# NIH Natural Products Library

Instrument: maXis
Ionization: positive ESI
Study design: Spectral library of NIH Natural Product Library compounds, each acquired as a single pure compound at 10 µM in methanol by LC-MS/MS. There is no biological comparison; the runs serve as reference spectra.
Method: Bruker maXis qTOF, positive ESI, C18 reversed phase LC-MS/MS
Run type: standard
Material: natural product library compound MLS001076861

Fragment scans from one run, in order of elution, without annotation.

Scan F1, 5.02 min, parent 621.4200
(175.140 7)|(256.103 8)|(273.171 8)|(278.087 7)|(289.124 7)|(311.041 7)|(389.243 7)|(419.332 7)|(477.679 8)|(523.543 7)|(550.453 8)|(613.496 7)|(616.067 7)|(621.417 100)

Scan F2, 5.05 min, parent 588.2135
(123.023 9)|(184.137 11)|(213.032 12)|(277.127 19)|(321.120 60)|(322.124 18)|(323.122 20)|(349.111 10)|(350.110 9)|(430.339 9)|(457.496 9)|(542.201 15)|(576.211 9)|(588.214 100)

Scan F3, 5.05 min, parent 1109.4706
(277.156 2)|(299.144 3)|(365.241 2)|(419.162 22)|(420.163 3)|(566.232 100)|(567.233 30)|(568.142 2)|(568.231 11)|(569.231 2)|(582.199 2)|(588.208 5)|(600.209 2)|(610.306 2)

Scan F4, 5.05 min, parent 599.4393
(204.008 47)|(207.021 53)|(217.021 55)|(221.012 48)|(273.089 52)|(289.118 48)|(303.090 53)|(307.067 49)|(309.069 58)|(316.099 100)|(396.186 51)|(541.409 50)|(582.275 62)|(590.222 51)

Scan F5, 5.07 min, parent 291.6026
(117.955 37)|(120.082 100)|(124.007 39)|(139.022 63)|(165.046 35)|(179.046 38)|(185.037 43)|(194.976 34)|(197.055 34)|(208.030 37)|(212.988 33)|(214.038 34)|(278.061 52)|(282.103 52)

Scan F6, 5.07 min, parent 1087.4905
(112.076 30)|(113.080 9)|(155.018 24)|(231.149 10)|(240.106 35)|(277.155 100)|(278.157 20)|(351.169 12)|(498.242 63)|(499.245 24)|(526.238 19)|(544.250 80)|(545.248 52)|(546.246 13)

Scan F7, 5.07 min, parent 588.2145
(155.016 14)|(163.083 12)|(202.099 13)|(210.056 13)|(277.134 18)|(279.124 11)|(294.090 13)|(321.119 100)|(322.120 19)|(349.118 15)|(361.193 17)|(412.137 16)|(527.208 12)|(588.216 77)

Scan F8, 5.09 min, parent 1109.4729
(249.144 2)|(327.120 2)|(419.160 21)|(420.155 4)|(428.259 2)|(557.474 2)|(563.227 3)|(565.998 2)|(566.230 100)|(567.232 37)|(568.226 17)|(569.226 2)|(589.237 2)|(600.184 3)

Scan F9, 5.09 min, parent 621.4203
(138.001 5)|(140.986 6)|(206.045 6)|(277.168 5)|(289.130 6)|(355.009 6)|(526.169 5)|(534.092 5)|(563.160 5)|(582.197 7)|(582.701 6)|(601.189 6)|(609.263 5)|(621.416 100)

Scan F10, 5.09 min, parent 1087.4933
(155.021 27)|(231.156 27)|(277.153 100)|(351.173 36)|(397.088 20)|(498.244 36)|(499.239 29)|(499.253 21)|(501.239 19)|(508.322 18)|(544.245 49)|(545.260 18)|(566.229 38)|(588.214 18)

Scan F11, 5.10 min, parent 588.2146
(183.149 11)|(208.032 11)|(225.054 12)|(277.125 23)|(284.056 14)|(288.917 11)|(321.118 100)|(322.122 27)|(353.162 11)|(381.981 11)|(384.869 12)|(422.145 12)|(549.733 11)|(588.212 90)

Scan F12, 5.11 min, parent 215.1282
(125.994 63)|(128.063 57)|(130.059 53)|(131.083 46)|(143.081 60)|(149.905 58)|(153.079 26)|(156.963 35)|(157.040 46)|(181.087 56)|(183.094 100)|(184.095 62)|(195.109 45)|(198.112 52)

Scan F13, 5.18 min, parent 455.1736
(135.054 48)|(139.008 65)|(147.016 47)|(217.050 50)|(219.065 76)|(252.846 48)|(254.948 47)|(297.123 100)|(329.096 59)|(332.081 73)|(363.088 50)|(365.102 93)|(419.146 60)|(437.156 70)

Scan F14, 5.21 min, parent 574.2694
(97.994 47)|(116.967 58)|(144.084 57)|(185.109 96)|(186.111 49)|(203.954 48)|(215.207 48)|(253.106 47)|(254.133 48)|(256.106 100)|(257.103 85)|(324.173 89)|(361.258 46)|(391.147 51)

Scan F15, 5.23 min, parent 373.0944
(147.923 34)|(214.062 37)|(215.073 35)|(242.057 64)|(253.056 46)|(258.042 40)|(269.048 68)|(270.055 64)|(271.059 53)|(273.079 63)|(285.074 100)|(298.042 44)|(313.069 57)|(329.105 38)

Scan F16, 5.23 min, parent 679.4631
(314.950 9)|(334.047 10)|(348.224 8)|(360.864 9)|(417.053 9)|(489.043 9)|(505.334 9)|(537.391 9)|(570.544 8)|(641.085 10)|(673.659 9)|(674.310 10)|(677.337 9)|(679.462 100)

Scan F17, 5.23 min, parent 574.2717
(135.050 26)|(240.112 24)|(241.117 26)|(254.129 47)|(256.108 34)|(257.120 23)|(258.140 24)|(282.118 35)|(294.172 26)|(324.170 100)|(423.203 32)|(444.264 27)|(467.129 22)|(513.784 23)

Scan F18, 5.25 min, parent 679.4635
(216.017 3)|(257.961 3)|(277.961 3)|(309.292 3)|(322.193 3)|(329.208 3)|(441.650 3)|(475.984 3)|(495.654 3)|(498.018 4)|(577.028 3)|(649.219 3)|(673.954 3)|(679.463 100)

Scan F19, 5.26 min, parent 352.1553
(115.945 20)|(177.070 28)|(184.094 27)|(188.112 23)|(193.080 26)|(199.890 26)|(206.895 27)|(218.084 28)|(223.198 22)|(239.005 23)|(239.071 100)|(241.080 23)|(262.913 26)|(349.206 24)

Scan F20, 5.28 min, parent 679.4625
(158.961 2)|(210.116 2)|(309.800 2)|(362.928 2)|(378.900 2)|(393.164 2)|(527.627 2)|(595.154 2)|(601.263 2)|(614.556 2)|(627.541 2)|(637.422 2)|(676.581 2)|(679.461 100)

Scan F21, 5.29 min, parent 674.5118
(175.134 86)|(272.931 76)|(279.117 76)|(301.056 100)|(374.030 86)|(414.148 76)|(426.811 63)|(461.190 73)|(475.207 63)|(484.805 80)|(507.138 75)|(520.846 98)|(530.149 80)|(663.542 71)

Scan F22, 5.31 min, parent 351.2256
(120.048 44)|(162.093 100)|(173.041 67)|(232.769 32)|(234.128 28)|(239.072 51)|(263.246 25)|(273.177 65)|(291.090 54)|(303.894 19)|(349.198 46)

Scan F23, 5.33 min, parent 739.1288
(315.083 9)|(331.085 6)|(334.059 25)|(337.074 16)|(343.072 9)|(353.030 7)|(356.068 7)|(365.060 8)|(378.049 36)|(379.046 6)|(381.059 100)|(382.062 21)|(383.068 6)|(389.060 13)

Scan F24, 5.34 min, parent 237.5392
(126.003 49)|(139.024 61)|(142.021 50)|(155.014 100)|(160.029 46)|(168.025 46)|(175.031 53)|(181.014 49)|(186.032 55)|(188.023 52)|(194.085 56)|(195.031 55)|(228.078 47)|(234.997 57)

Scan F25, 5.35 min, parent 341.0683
(143.085 40)|(169.074 41)|(173.062 47)|(193.996 46)|(197.068 41)|(209.931 59)|(227.071 45)|(230.063 41)|(242.053 89)|(254.046 46)|(273.077 60)|(285.073 100)|(286.012 46)|(286.083 46)

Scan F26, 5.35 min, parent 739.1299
(163.879 15)|(179.043 16)|(248.814 19)|(304.994 16)|(313.041 17)|(315.079 26)|(334.058 21)|(371.056 16)|(378.055 25)|(379.061 15)|(381.055 100)|(382.064 33)|(383.057 17)|(437.192 20)

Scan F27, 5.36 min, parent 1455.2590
(297.090 20)|(347.121 16)|(381.057 100)|(382.062 26)|(403.043 15)|(437.193 54)|(437.235 15)|(453.154 18)|(711.779 24)|(741.120 15)|(1137.847 14)|(1172.888 15)|(1187.774 15)|(1439.389 28)

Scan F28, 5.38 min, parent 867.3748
(221.006 3)|(282.703 3)|(341.222 3)|(360.959 3)|(365.047 2)|(420.654 3)|(437.197 6)|(449.160 3)|(450.203 3)|(453.170 100)|(454.173 25)|(454.334 3)|(455.171 10)|(456.164 5)

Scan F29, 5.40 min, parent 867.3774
(232.174 7)|(302.110 7)|(322.021 8)|(400.945 7)|(437.173 8)|(443.128 8)|(451.860 8)|(453.168 100)|(454.176 26)|(455.160 16)|(456.217 7)|(467.275 8)|(578.496 8)|(718.038 7)

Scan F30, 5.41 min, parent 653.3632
(192.950 34)|(267.916 23)|(295.104 27)|(297.142 33)|(304.147 39)|(359.187 27)|(437.111 29)|(437.199 100)|(438.202 25)|(438.298 28)|(439.203 26)|(459.106 22)|(505.038 31)|(599.770 23)

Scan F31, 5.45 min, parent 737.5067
(216.924 12)|(277.145 14)|(336.922 15)|(389.023 15)|(438.189 12)|(449.109 13)|(452.947 11)|(520.727 15)|(546.132 14)|(573.799 14)|(607.383 13)|(689.935 14)|(733.495 12)|(737.508 100)

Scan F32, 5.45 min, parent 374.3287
(136.074 18)|(169.022 15)|(183.171 23)|(185.959 13)|(194.926 22)|(224.064 18)|(231.919 15)|(255.230 100)|(256.244 9)|(257.768 15)|(262.926 20)|(268.265 19)|(297.114 19)|(313.080 20)

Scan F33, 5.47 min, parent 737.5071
(329.169 6)|(344.857 5)|(389.083 5)|(408.803 4)|(416.172 5)|(451.970 5)|(525.326 5)|(532.305 4)|(567.127 5)|(603.114 5)|(632.177 7)|(661.698 5)|(669.019 5)|(737.500 100)

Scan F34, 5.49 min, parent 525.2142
(106.068 5)|(137.047 5)|(139.184 5)|(151.981 5)|(174.056 5)|(238.959 6)|(377.137 8)|(391.175 29)|(392.161 100)|(393.161 21)|(395.168 5)|(481.220 10)|(497.184 5)|(525.211 56)

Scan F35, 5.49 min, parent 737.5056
(271.149 4)|(371.790 5)|(393.121 4)|(402.106 4)|(479.256 6)|(507.197 5)|(511.086 5)|(547.188 6)|(557.335 4)|(567.174 4)|(692.098 4)|(734.964 4)|(735.499 5)|(737.504 100)

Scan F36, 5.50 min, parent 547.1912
(115.111 19)|(226.119 16)|(241.124 17)|(264.905 15)|(284.062 21)|(300.072 100)|(301.082 43)|(302.076 17)|(338.134 17)|(351.087 16)|(389.166 17)|(450.867 16)|(503.193 32)|(503.219 30)

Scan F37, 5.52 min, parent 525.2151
(240.112 8)|(242.085 3)|(256.111 8)|(260.098 4)|(278.102 3)|(324.170 5)|(391.173 33)|(392.161 100)|(393.163 22)|(394.164 4)|(428.153 5)|(481.220 7)|(497.188 6)|(525.211 69)

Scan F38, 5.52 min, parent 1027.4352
(324.174 3)|(325.177 1)|(391.175 7)|(392.160 21)|(393.160 5)|(481.225 2)|(525.213 100)|(526.217 32)|(527.219 6)|(528.221 1)

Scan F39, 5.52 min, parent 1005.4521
(240.113 8)|(256.109 26)|(257.111 6)|(268.110 5)|(282.124 3)|(296.174 3)|(324.172 100)|(325.175 22)|(326.176 5)|(352.168 21)|(353.171 6)|(457.225 5)|(503.230 20)|(504.232 8)

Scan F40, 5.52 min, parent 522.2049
(106.063 10)|(144.082 9)|(240.111 8)|(242.087 7)|(254.131 9)|(256.112 19)|(260.096 6)|(278.106 8)|(324.169 8)|(325.174 7)|(391.174 42)|(392.160 100)|(393.160 22)|(515.197 7)

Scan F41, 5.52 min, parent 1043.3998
(392.133 24)|(410.142 21)|(497.187 96)|(498.189 19)|(515.192 100)|(516.197 25)|(525.224 55)|(541.184 53)|(542.193 33)|(543.162 19)|(546.943 18)|(547.193 41)|(793.256 21)|(1043.393 37)

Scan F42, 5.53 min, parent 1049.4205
(109.090 4)|(300.072 35)|(301.079 8)|(503.202 19)|(504.213 13)|(525.211 18)|(526.211 6)|(542.172 5)|(543.191 7)|(543.225 6)|(547.196 100)|(548.199 26)|(549.197 7)|(792.783 5)

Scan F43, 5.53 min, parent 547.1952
(177.126 18)|(211.081 25)|(259.055 19)|(284.134 27)|(300.072 100)|(301.081 20)|(309.149 17)|(351.079 22)|(368.164 17)|(432.104 19)|(457.339 20)|(503.198 27)|(503.235 18)|(521.278 19)

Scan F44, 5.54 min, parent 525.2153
(106.063 7)|(144.084 5)|(241.085 5)|(256.107 6)|(269.060 4)|(296.173 6)|(324.172 7)|(330.085 5)|(391.176 32)|(392.161 100)|(393.161 34)|(394.162 5)|(410.177 4)|(525.211 68)

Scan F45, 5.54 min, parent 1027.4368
(324.176 3)|(375.197 1)|(391.176 8)|(392.157 23)|(393.169 6)|(394.163 2)|(497.193 1)|(501.226 1)|(503.219 2)|(515.190 1)|(524.806 1)|(525.211 100)|(526.214 26)|(527.214 5)

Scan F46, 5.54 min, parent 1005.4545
(240.112 9)|(256.108 24)|(257.104 5)|(282.121 5)|(324.171 100)|(324.236 8)|(325.175 29)|(326.173 6)|(352.165 28)|(353.165 6)|(457.222 9)|(458.230 5)|(503.232 42)|(504.241 12)

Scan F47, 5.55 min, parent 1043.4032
(300.073 59)|(371.218 45)|(396.835 38)|(452.063 55)|(497.185 100)|(498.183 55)|(533.222 52)|(537.188 44)|(541.168 45)|(541.214 41)|(547.197 79)|(548.203 56)|(794.279 47)|(1043.392 65)

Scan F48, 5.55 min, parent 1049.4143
(171.073 20)|(246.084 15)|(300.073 61)|(414.350 16)|(503.195 36)|(505.097 16)|(526.215 17)|(547.194 100)|(548.198 64)|(549.199 15)|(581.174 17)|(626.141 15)|(773.877 18)|(802.270 18)

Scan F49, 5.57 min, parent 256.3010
(107.087 100)|(119.956 76)|(124.136 76)|(125.910 95)|(170.077 81)|(198.923 95)|(224.752 50)

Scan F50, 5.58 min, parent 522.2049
(111.036 23)|(174.051 22)|(233.058 18)|(249.100 21)|(271.843 21)|(317.253 18)|(322.379 24)|(391.152 24)|(392.163 100)|(393.170 24)|(439.056 21)|(455.102 19)|(519.354 33)|(520.355 50)

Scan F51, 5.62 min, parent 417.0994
(102.046 22)|(103.058 24)|(105.072 38)|(106.904 24)|(119.066 26)|(119.086 36)|(120.094 45)|(133.067 100)|(133.098 27)|(134.068 61)|(201.017 22)|(275.967 22)|(290.894 24)|(354.076 22)

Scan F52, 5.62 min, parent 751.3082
(230.999 31)|(234.007 33)|(326.858 27)|(337.106 93)|(338.206 30)|(348.172 36)|(414.172 27)|(436.163 32)|(437.188 100)|(439.190 35)|(463.231 27)|(528.807 39)|(614.926 28)|(665.127 28)

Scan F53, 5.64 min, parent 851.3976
(264.927 20)|(328.312 19)|(334.363 18)|(371.183 18)|(380.788 17)|(437.193 100)|(438.197 21)|(439.185 19)|(440.216 18)|(486.756 17)|(541.078 18)|(584.052 19)|(758.917 16)|(781.513 29)

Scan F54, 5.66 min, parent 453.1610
(162.910 29)|(217.050 26)|(276.000 28)|(325.905 28)|(343.073 24)|(359.094 24)|(363.085 100)|(377.119 25)|(384.144 30)|(401.148 44)|(405.136 24)|(408.159 29)|(435.141 56)|(435.220 29)

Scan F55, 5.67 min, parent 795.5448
(213.145 11)|(298.825 10)|(307.126 12)|(387.079 10)|(406.066 10)|(427.478 11)|(438.202 10)|(441.734 11)|(473.088 9)|(490.104 11)|(505.114 10)|(513.040 10)|(705.005 11)|(795.544 100)

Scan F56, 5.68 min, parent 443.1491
(233.088 7)|(330.679 10)|(362.992 11)|(363.895 7)|(365.100 8)|(369.747 10)|(376.293 10)|(381.846 7)|(387.085 100)|(388.090 40)|(389.090 17)|(394.824 9)|(422.219 7)|(443.146 15)

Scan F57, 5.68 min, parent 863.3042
(256.116 5)|(268.337 4)|(331.711 4)|(387.085 81)|(387.373 5)|(388.087 25)|(389.093 7)|(390.092 5)|(443.149 100)|(444.150 26)|(445.155 13)|(584.876 4)|(656.017 5)|(747.007 5)

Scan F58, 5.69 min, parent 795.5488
(198.123 7)|(372.185 7)|(377.135 7)|(378.044 10)|(387.087 7)|(426.022 7)|(443.154 11)|(537.377 7)|(565.113 7)|(568.089 7)|(571.124 7)|(591.140 9)|(751.076 7)|(795.544 100)

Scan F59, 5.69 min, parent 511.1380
(203.082 29)|(318.943 28)|(322.061 35)|(338.975 29)|(353.032 24)|(387.090 100)|(387.800 27)|(388.077 38)|(409.062 28)|(410.071 26)|(436.991 28)|(443.151 36)|(444.152 51)|(465.124 28)

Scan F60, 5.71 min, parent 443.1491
(156.004 11)|(209.047 12)|(212.190 9)|(215.108 12)|(222.182 13)|(256.314 10)|(260.881 9)|(300.897 9)|(369.100 11)|(387.082 100)|(388.081 17)|(389.086 10)|(410.857 12)|(443.149 12)
